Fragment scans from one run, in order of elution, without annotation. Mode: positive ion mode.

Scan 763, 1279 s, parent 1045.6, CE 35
1027.7=100.0
1028.7=34.5
1015.6=30.8
1001.7=29.2
758.5=16.7
1010.6=9.3
1009.6=8.9
741.5=7.7
521.3=7.3
845.5=6.5
997.7=6.5
983.6=5.8
827.5=4.9
698.6=4.5
634.4=4.3
652.4=3.9
828.6=3.4

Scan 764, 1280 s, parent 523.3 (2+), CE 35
414.3=100.0
505.3=33.2
423.3=31.0
758.5=23.8
379.8=16.3
845.5=13.6
590.3=13.6
514.3=11.8
405.6=8.6
238.0=6.4
376.2=4.3
270.1=3.9
489.4=3.3

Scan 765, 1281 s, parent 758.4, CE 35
740.5=100.0
741.5=95.9
714.5=34.0
698.4=21.0
723.5=15.4
480.4=14.0
722.6=10.1
566.4=9.9
497.4=9.4
567.3=9.3
696.5=9.2
359.2=8.7
680.5=8.6
601.4=7.5
724.5=6.9
479.5=6.8
365.2=6.7
548.4=6.6
434.1=6.6
489.3=6.2
252.0=6.2
590.5=6.2
521.4=6.1
513.4=6.1
728.5=6.1
549.4=6.0
270.2=5.8
602.5=5.7

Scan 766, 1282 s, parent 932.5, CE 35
914.6=100.0
902.6=47.3
915.5=45.9
888.5=30.1
758.5=19.4
884.5=15.9
741.4=15.6
897.6=10.8
896.6=10.6
913.8=10.6
521.3=7.2
827.5=6.9
698.7=5.4
590.4=5.2
539.4=5.0
870.6=4.7
503.3=4.6
898.6=4.4
497.3=4.4
573.4=4.1
740.6=4.1
391.3=4.0
359.3=3.8
408.2=3.8
489.5=3.8
584.4=3.7
566.4=3.6
905.9=3.6

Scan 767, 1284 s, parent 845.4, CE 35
827.5=100.0
815.6=63.3
828.5=43.0
809.5=13.9
810.5=12.7
826.6=11.4
801.6=11.2
661.5=10.1
699.5=8.4
797.5=8.3
452.2=6.9
590.4=6.0
681.4=5.8
811.5=5.6
783.4=4.9
566.3=4.8
798.4=4.8
800.9=4.7
584.3=3.8
671.4=3.7
567.4=3.7
604.5=3.5
793.5=3.4
833.0=3.2
758.5=3.1
682.3=3.1

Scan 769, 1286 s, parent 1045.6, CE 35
1027.6=100.0
1028.6=34.8
1015.7=26.8
1001.7=26.5
758.6=17.7
1009.6=9.7
1010.7=8.6
997.7=7.1
845.6=6.8
521.4=6.5
741.5=5.6
983.6=5.5
828.5=4.2
827.5=4.0
698.5=3.9
590.3=3.9
634.4=3.5
740.9=3.3
652.3=3.2
408.1=3.1

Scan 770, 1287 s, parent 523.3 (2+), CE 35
414.2=100.0
423.3=33.8
505.5=28.9
758.5=23.6
379.8=16.5
590.4=14.6
845.5=13.1
514.5=10.7
415.0=8.7
405.6=8.3
238.1=7.1
504.9=6.9
376.3=4.3
489.3=4.3
270.1=3.8
513.8=3.8

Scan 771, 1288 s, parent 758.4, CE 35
740.4=100.0
741.4=94.7
714.5=33.3
698.4=19.2
480.2=15.9
723.5=13.4
722.5=11.2
566.4=10.2
497.3=9.7
696.5=9.6
724.5=9.3
567.4=9.1
584.3=8.8
680.4=8.7
513.5=7.9
359.2=7.8
434.2=7.8
713.9=7.4
601.5=7.4
365.1=7.3
710.4=6.4
489.4=6.3
681.4=6.2
270.0=6.2
728.4=6.1
521.3=5.9
252.2=5.7
573.4=5.7

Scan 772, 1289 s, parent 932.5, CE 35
914.5=100.0
915.6=38.7
902.5=37.1
888.5=27.2
741.5=15.9
758.5=15.9
884.5=13.7
897.5=9.9
521.3=7.9
896.6=7.4
698.5=7.2
827.4=6.1
723.4=5.9
870.5=5.5
503.3=4.7
885.6=4.6
879.4=4.4
590.6=4.2
740.6=4.1
408.2=4.0
898.6=3.9
636.3=3.8
359.3=3.5
391.3=3.5
479.2=3.2
472.3=3.2
584.4=3.1
489.3=3.0

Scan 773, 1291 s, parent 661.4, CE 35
643.4=100.0
644.4=63.0
617.3=33.9
642.8=18.2
626.5=15.0
582.4=13.7
627.5=12.2
359.3=11.9
625.6=9.9
472.2=9.6
652.0=7.7
489.3=6.0
599.5=6.0
609.3=5.5
400.1=5.3
631.5=5.0
342.3=4.9
608.3=4.2
469.4=4.1
341.4=4.1
487.4=4.0
455.4=3.8
262.1=3.7
600.5=3.7
613.3=3.7
452.3=3.6
616.4=3.5
546.5=3.4

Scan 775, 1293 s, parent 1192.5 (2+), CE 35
1283.6=100.0
1175.1=79.3
1174.5=71.4
718.5=65.2
1139.5=52.8
1284.6=45.8
1878.9=42.9
1165.8=37.1
1734.8=36.8
1446.7=36.7
1140.5=36.2
1533.7=35.8
1083.5=35.0
881.5=34.4
1082.6=27.1
1226.6=25.5
1227.6=25.0
1880.0=22.5
1648.6=22.4
574.4=22.0
1025.6=21.5
1135.6=21.2
968.5=20.9
1021.7=20.0
1735.8=19.8
1065.5=19.8
1534.7=19.3
1107.4=18.7

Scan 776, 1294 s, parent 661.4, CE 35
643.4=100.0
644.4=48.4
617.4=28.6
626.4=15.9
359.2=11.0
582.4=8.8
627.4=7.6
472.3=6.8
625.4=6.5
342.1=5.3
651.8=5.2
599.5=4.5
583.4=4.3
487.3=4.0
400.2=3.9
609.4=3.9
469.3=3.8
455.3=3.5
262.2=3.5
608.4=3.4
489.4=3.4
341.2=3.2
600.4=3.2

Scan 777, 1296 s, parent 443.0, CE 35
266.0=100.0
426.1=46.5
200.0=35.3
265.0=32.7
425.2=23.8
434.1=19.5
323.0=14.0
336.1=12.3
232.1=9.9
424.2=9.4
156.0=6.1
433.3=4.2
234.1=4.2
334.2=4.0
384.1=3.8
178.1=3.6

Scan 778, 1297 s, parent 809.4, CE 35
791.5=100.0
625.4=38.2
663.3=18.5
792.8=16.3
790.4=15.9
796.5=15.7
645.4=15.4
375.3=15.3
774.6=14.1
538.4=13.9
548.4=12.3
461.2=11.8
789.6=11.7
797.2=11.3
479.4=10.6
532.3=10.4
798.8=10.0
773.6=10.0
530.4=9.8
435.3=8.7
520.3=8.2
417.2=7.8
459.1=7.8
782.6=7.6
778.2=7.5
574.0=7.4
786.4=7.3
550.3=6.8

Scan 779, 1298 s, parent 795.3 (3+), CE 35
778.3=100.0
783.5=54.0
777.3=47.5
769.8=39.2
761.2=36.3
718.4=25.5
574.4=16.0
825.0=13.6
517.3=12.9
906.1=12.6
931.2=11.6
768.8=9.9
1020.2=9.3
940.0=9.0
743.8=8.9
488.4=8.7
661.3=8.3
752.3=8.3
700.3=7.9
779.2=7.8
633.5=7.8
460.4=7.8
963.1=7.7
753.0=7.3
954.1=7.0
758.4=6.9
785.8=6.9
1077.3=6.8

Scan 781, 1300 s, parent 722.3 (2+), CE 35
584.4=100.0
1167.5=79.2
1007.5=29.3
704.7=27.2
321.2=20.6
892.4=15.4
703.8=13.5
575.3=12.4
650.5=11.8
1123.5=11.3
249.1=10.9
1106.4=8.1
1150.6=7.7
437.2=7.6
575.9=7.6
1105.4=7.1
535.4=7.0
640.9=6.8
277.1=6.5
1149.6=5.9
705.5=5.5
909.4=5.3
434.4=5.2
1088.4=5.0
878.4=4.8
778.4=4.6
713.2=4.0
566.5=3.7

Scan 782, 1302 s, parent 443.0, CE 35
266.0=100.0
426.1=46.6
265.1=36.5
200.0=34.3
425.2=19.3
323.1=14.2
434.0=13.4
336.1=12.7
232.0=11.3
424.2=7.8
156.0=5.8
433.2=3.5
178.1=3.4
334.0=3.1

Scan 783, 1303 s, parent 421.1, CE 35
210.1=100.0
404.1=31.8
403.2=18.5
402.2=5.1

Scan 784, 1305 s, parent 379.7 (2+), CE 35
370.9=100.0
590.4=34.7
361.0=6.9
661.5=6.9
591.5=6.7
489.3=5.7
169.0=5.3
362.1=4.5
141.1=4.0
286.6=3.0

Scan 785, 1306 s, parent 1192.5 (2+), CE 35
1174.8=100.0
1283.6=46.7
718.4=39.0
1284.7=26.7
1083.6=26.3
1165.9=26.0
1139.5=24.6
1446.8=20.8
1878.8=19.0
881.5=18.7
1734.8=18.6
1533.8=18.0
574.2=17.2
1140.6=16.7
1135.7=15.0
1879.9=14.7
1065.4=14.6
1648.7=14.6
1226.6=14.2
1082.6=13.5
1078.6=13.2
1025.6=12.8
1021.7=12.3
1459.4=11.4
1227.6=11.2
1821.9=10.9
661.2=10.6
1677.7=10.2

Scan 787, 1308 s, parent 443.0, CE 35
266.0=100.0
426.1=43.4
200.0=37.7
265.0=31.8
425.3=21.8
323.0=14.4
336.0=12.2
232.0=11.5
433.6=8.0
424.3=6.1
156.0=6.0
434.5=4.6
333.9=4.5
234.1=3.8
178.0=3.5
383.9=3.4

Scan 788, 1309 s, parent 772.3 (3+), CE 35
679.9=100.0
756.2=30.0
1019.3=12.4
834.9=10.5
870.4=9.0
791.7=6.7
835.5=6.5
871.1=5.6
906.0=4.9
673.9=4.5
805.4=4.5
647.3=3.8
906.6=3.6
755.2=3.2

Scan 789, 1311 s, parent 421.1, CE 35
210.0=100.0
404.1=33.0
403.1=13.5
402.2=3.1

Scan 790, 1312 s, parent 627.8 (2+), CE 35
610.2=100.0
609.3=75.4
562.4=59.2
463.2=58.8
618.9=47.6
661.4=40.9
376.2=38.0
792.5=28.4
675.5=27.7
618.0=26.3
879.5=25.5
437.1=23.2
512.7=18.2
774.4=16.0
607.0=15.8
693.3=15.8
732.4=15.7
466.9=15.4
576.3=14.9
611.4=14.9
876.5=14.9
516.8=14.7
601.4=12.7
513.4=12.4
591.2=11.9
525.8=11.9
600.7=11.4
819.5=11.3

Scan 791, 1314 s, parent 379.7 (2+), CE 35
370.9=100.0
590.4=33.6
591.5=7.6
661.5=7.0
169.0=6.4
489.3=6.3
362.1=5.9
361.1=5.3
286.8=3.7
141.1=3.4

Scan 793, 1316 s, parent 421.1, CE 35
210.0=100.0
404.1=34.0
403.1=11.4

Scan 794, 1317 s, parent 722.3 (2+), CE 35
584.4=100.0
1167.5=70.8
704.5=46.7
1007.4=28.1
321.2=22.9
705.3=18.6
575.4=17.3
892.4=16.3
703.5=14.9
249.1=11.6
650.4=11.5
1123.5=10.2
1150.6=9.9
535.2=8.5
713.4=7.5
437.3=7.2
878.6=6.8
277.2=6.3
434.3=6.1
686.4=6.0
687.5=6.0
1106.4=5.9
640.9=5.8
700.1=5.2
685.7=5.1
1088.3=5.0
712.4=4.9
710.4=4.7

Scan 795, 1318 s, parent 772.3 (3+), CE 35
679.9=100.0
755.9=24.0
835.2=16.7
870.7=13.0
756.6=10.5
1019.3=10.4
754.7=9.0
791.7=7.8
906.2=7.7
805.4=5.3
647.4=4.3
673.9=4.0

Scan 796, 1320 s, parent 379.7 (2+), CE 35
370.9=100.0
590.4=32.1
591.5=10.4
361.0=7.0
661.5=6.9
362.2=6.1
489.4=5.3
169.1=5.3
262.2=5.1

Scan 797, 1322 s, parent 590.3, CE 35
546.3=100.0
573.4=91.9
572.3=80.2
555.3=23.9
581.0=23.2
359.2=22.2
556.3=14.2
554.2=13.2
341.4=12.1
379.1=11.9
529.4=11.2
342.3=10.9
571.4=10.6
528.4=9.2
511.4=8.8
580.2=7.8
582.0=7.1
560.2=6.8
381.2=6.7
489.4=6.1
538.5=5.6
578.1=5.5
558.5=5.1
542.4=4.9
202.1=4.8
547.5=4.7
376.3=4.7
545.4=4.6

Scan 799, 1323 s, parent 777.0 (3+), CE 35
684.6=100.0
762.9=20.5
842.2=17.7
877.7=14.2
763.6=13.3
759.5=8.7
798.7=7.9
1026.0=5.8
678.7=5.2
1026.7=5.1
758.5=4.3
647.3=3.9
913.6=3.9
912.9=3.8
805.4=3.7

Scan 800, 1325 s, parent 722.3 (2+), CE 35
584.3=100.0
1167.5=84.1
704.6=58.4
1007.5=33.1
321.3=22.5
892.5=19.6
705.4=18.5
703.5=16.7
575.5=14.0
1123.4=10.8
249.1=10.5
712.7=9.8
585.0=8.7
687.3=8.5
1168.7=8.4
650.5=8.3
878.7=8.3
640.9=8.2
277.0=8.1
778.6=7.2
434.4=7.0
1150.4=6.9
694.7=6.6
535.3=6.5
566.4=6.3
677.6=6.1
678.7=5.9
1106.4=5.8

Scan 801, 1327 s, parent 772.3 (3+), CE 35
680.0=100.0
755.9=20.9
835.1=18.9
870.7=13.8
756.6=11.6
755.1=11.4
1019.3=11.3
754.3=9.4
906.3=6.7
791.5=6.6
673.9=4.6
805.4=4.4

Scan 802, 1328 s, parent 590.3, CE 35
546.4=100.0
573.3=91.8
572.5=84.7
571.8=42.3
359.2=28.8
555.4=26.8
556.3=20.0
554.4=15.3
581.4=14.3
580.7=13.4
379.2=13.1
381.2=12.9
529.3=11.8
567.2=8.8
341.2=8.6
528.4=8.5
542.2=8.3
342.3=8.1
511.4=7.6
476.0=7.0
553.6=7.0
559.5=6.9
544.1=6.1
202.1=5.9
489.4=5.9
548.5=5.7
575.5=5.5
398.2=5.5

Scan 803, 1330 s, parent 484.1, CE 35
467.2=100.0
466.1=71.1
393.2=37.6
323.0=37.4
465.3=34.7
377.2=26.6
232.1=20.7
273.2=20.4
199.9=20.0
475.0=18.1
307.1=16.8
425.3=12.4
474.3=12.4
368.1=11.8
302.0=10.4
334.1=9.7
468.2=9.5
424.6=9.2
375.1=9.0
234.1=8.7
455.3=7.8
276.0=7.7
184.1=7.2
304.1=7.1
407.1=7.1
258.1=7.0
376.5=6.4
182.0=6.4

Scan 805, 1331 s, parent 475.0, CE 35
458.0=100.0
457.2=28.0
295.9=20.0
266.0=19.8
429.8=11.5
297.9=11.5
456.3=9.2
338.8=4.6
296.9=4.6
439.1=4.0
263.9=4.0
440.0=3.8
465.7=3.4
365.9=3.3

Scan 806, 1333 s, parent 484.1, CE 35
467.1=100.0
466.1=66.2
323.1=41.0
393.1=34.9
465.3=25.5
377.3=25.1
273.0=21.3
474.5=19.7
425.0=17.0
200.0=15.9
306.9=15.0
475.4=13.8
231.9=12.9
258.2=11.4
302.0=10.8
334.1=10.4
234.1=9.6
368.1=9.4
468.3=8.7
407.1=8.4
448.4=7.8
438.2=7.8
276.0=7.4
304.1=7.2
375.2=7.2
378.2=6.5
423.1=6.2
369.3=6.1

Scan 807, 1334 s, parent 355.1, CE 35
267.0=100.0
284.9=13.6
337.2=5.5
339.2=3.2

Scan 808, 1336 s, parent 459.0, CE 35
352.1=100.0
383.0=84.0
441.3=45.3
339.0=38.8
442.1=34.8
250.1=13.3
401.1=12.8
440.3=11.5
450.6=9.8
331.0=7.9
281.0=7.1
449.6=6.3
232.0=6.1
423.2=6.1
400.4=5.0
384.2=3.1

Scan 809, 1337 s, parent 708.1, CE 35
691.2=100.0
690.3=83.3
497.4=63.9
689.4=58.7
531.1=47.0
443.2=35.5
601.2=33.0
698.9=26.1
288.1=25.0
699.6=21.1
513.2=18.7
673.5=17.2
682.3=16.4
649.2=10.5
665.1=9.0
663.2=8.8
681.1=8.4
672.5=7.4
692.2=7.3
573.2=7.2
674.3=6.9
532.2=6.7
557.3=6.5
286.2=6.5
304.1=5.8
579.5=5.8
602.4=5.5
483.2=5.4

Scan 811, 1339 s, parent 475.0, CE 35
458.0=100.0
457.2=32.7
295.8=19.3
266.1=16.9
429.8=9.7
298.1=9.6
456.3=9.6
439.0=5.5
297.0=5.3
263.8=4.6
338.9=4.3
466.0=3.2

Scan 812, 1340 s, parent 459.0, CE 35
352.1=100.0
382.9=85.2
442.0=39.7
441.2=33.1
339.0=28.4
401.0=12.2
450.6=9.5
250.2=9.1
440.2=8.7
330.9=8.6
281.0=8.5
449.7=7.7
338.2=5.9
232.0=5.5
249.5=4.2
433.8=3.8
365.0=3.7
349.9=3.3
348.9=3.2
424.1=3.2
423.1=3.1

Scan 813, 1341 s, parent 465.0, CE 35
447.0=100.0
445.1=85.5
448.0=23.8
255.9=4.1
456.0=3.4
455.2=3.2

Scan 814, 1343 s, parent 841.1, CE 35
823.5=100.0
822.5=73.5
809.0=44.2
824.4=36.8
805.9=27.7
777.3=25.6
814.8=19.9
797.6=16.7
725.9=15.7
726.8=14.2
804.9=12.7
806.6=11.3
810.4=9.5
709.1=9.4
809.6=8.9
717.1=8.7
820.0=8.4
821.2=8.2
775.1=7.6
788.9=7.5
695.3=7.3
713.7=7.1
629.3=7.0
630.6=7.0
780.9=6.9
617.9=6.8
799.7=6.7
826.0=6.1

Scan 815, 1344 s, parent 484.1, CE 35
467.1=100.0
466.1=64.2
323.0=39.1
393.1=36.4
465.3=33.8
377.1=27.2
273.1=17.9
425.1=17.6
232.1=16.9
334.1=16.4
306.9=14.7
200.1=14.5
474.6=14.5
368.1=11.9
258.1=11.7
302.2=11.7
275.9=11.4
304.2=10.6
184.0=9.8
375.1=8.9
423.2=8.7
234.1=7.3
407.0=6.7
468.0=6.4
392.2=6.1
463.8=6.0
182.1=5.8
437.9=5.7

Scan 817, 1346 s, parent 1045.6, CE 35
1027.7=100.0
1028.6=37.2
1015.6=28.6
1001.6=26.9
1026.9=13.7
758.5=12.9
1009.6=11.4
1010.6=10.9
741.6=9.1
521.2=6.8
845.6=6.1
997.6=5.6
983.7=5.3
992.7=4.7
827.5=4.4
1011.5=3.9
828.6=3.8
634.4=3.6
698.5=3.3
810.5=3.2
539.4=3.0

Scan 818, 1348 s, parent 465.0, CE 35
446.9=100.0
445.1=88.0
448.1=24.3
455.6=5.7
256.1=3.9

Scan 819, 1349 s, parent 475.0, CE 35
458.1=100.0
457.1=24.8
295.8=18.3
266.0=18.0
430.0=10.9
297.9=9.7
296.9=7.1
439.1=4.7
456.2=4.6
338.9=4.4
263.9=4.2

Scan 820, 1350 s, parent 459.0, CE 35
352.1=100.0
382.9=92.3
339.0=40.9
441.3=34.9
442.1=31.6
401.1=14.2
250.1=14.1
440.5=12.5
450.5=12.4
331.0=8.4
231.9=8.1
281.0=7.4
449.6=6.2
266.0=3.9
423.2=3.8
350.0=3.8
384.1=3.6
424.2=3.1
365.0=3.1
308.2=3.0

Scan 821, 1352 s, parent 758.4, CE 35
740.7=100.0
741.5=72.4
714.5=31.1
742.5=22.0
698.4=21.2
723.4=18.7
739.8=12.9
722.4=12.5
497.3=9.7
724.5=9.5
680.5=8.8
480.3=8.5
567.4=8.4
548.1=7.2
566.4=7.1
359.3=6.7
270.1=6.3
601.3=6.1
715.5=5.6
515.4=5.6
696.6=5.4
728.4=5.4
549.3=5.4
355.3=5.3
479.3=5.2
661.4=5.1
434.2=4.9
584.3=4.8

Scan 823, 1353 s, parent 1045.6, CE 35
1027.7=100.0
1028.6=50.1
1027.0=39.3
1015.6=35.4
1001.6=32.1
758.4=18.8
1009.8=14.7
1010.7=14.2
997.5=9.4
845.6=7.9
983.6=6.5
741.5=6.2
521.4=5.9
827.4=5.6
984.8=5.1
391.1=4.6
1011.7=4.4
828.4=4.3
634.4=3.6
723.5=3.5
489.3=3.4
749.7=3.4
979.6=3.3
1000.8=3.2
698.5=3.2
573.4=3.1
590.5=3.1
810.6=3.1

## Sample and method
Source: Homo sapiens
Instrument: Thermo LTQ XL
Sample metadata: treatment: exercise on treadmill; method: gel loaded with 2ug_Protein; fraction: gel slice A; material: sweat; chromatography: Reversed phase; Easy-Spray PepMap 50µm x 150µm, 100Å, 2µm
Study: The in-gel proteomic characterization of exercise-induced sweat - (part III)
Accession: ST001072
